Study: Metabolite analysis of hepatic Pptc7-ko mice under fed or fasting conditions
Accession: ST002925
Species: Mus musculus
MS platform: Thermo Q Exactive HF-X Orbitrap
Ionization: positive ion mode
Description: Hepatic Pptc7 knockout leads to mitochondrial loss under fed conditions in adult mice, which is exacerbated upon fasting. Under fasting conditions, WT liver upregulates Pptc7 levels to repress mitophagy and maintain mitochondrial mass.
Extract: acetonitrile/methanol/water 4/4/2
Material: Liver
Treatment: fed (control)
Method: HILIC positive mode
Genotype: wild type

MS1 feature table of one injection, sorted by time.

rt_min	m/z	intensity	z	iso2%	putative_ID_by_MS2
23.07	176.1052	2.3e7	1	-
23.09	81.0452	8.0e7	1	-
23.09	96.0685	5.2e6	1	-
23.17	167.0924	1.8e7	1	-	C7H11N4O+
23.17	124.0506	5.4e6	1	-
23.21	111.0791	4.6e6	-	-
23.21	112.0632	4.2e6	-	-
23.23	166.1084	1.1e7	-	-	C7H12N5+
23.23	202.1082	6.8e6	-	-	C10H12N5+
23.24	163.0974	1.7e7	1	-	C8H11N4+
23.24	149.0944	5.4e6	1	-
23.25	124.0869	5.8e8	-	-
23.31	124.0870	6.4e8	-	-
23.31	125.0839	6.8e6	1	-
23.33	179.0923	1.7e7	-	-	C8H11N4O+
23.33	67.0296	9.1e6	-	-
23.33	68.0500	5.3e6	-	-
23.33	83.0608	4.3e6	-	-
23.34	98.0478	5.1e6	1	-
23.37	99.0555	5.6e6	-	-	C4H7N2O+
23.37	100.0634	4.4e6	-	-
23.40	135.0788	2.9e7	-	-
23.40	178.1083	4.7e6	-	-	C8H12N5+
23.43	99.0556	5.8e6	-	-	C4H7N2O+
23.45	124.0768	5.1e6	-	-
23.45	98.0477	4.5e6	-	-
23.52	125.0838	4.3e6	-	-
23.60	140.0577	7.6e6	1	-
23.64	99.0556	4.7e6	-	-
23.70	125.0839	4.9e6	-	-
23.72	125.0839	4.0e6	-	-
23.90	83.0563	4.7e6	-	-
23.90	98.0478	4.1e6	1	3
23.92	99.0556	4.6e6	-	-
23.94	125.0839	4.4e6	-	-
24.11	125.0839	4.1e6	-	-
24.15	67.0296	1.1e7	1	-
24.27	83.0608	5.4e6	-	-
24.31	98.0478	4.6e6	-	-
24.43	125.0840	4.6e6	-	-
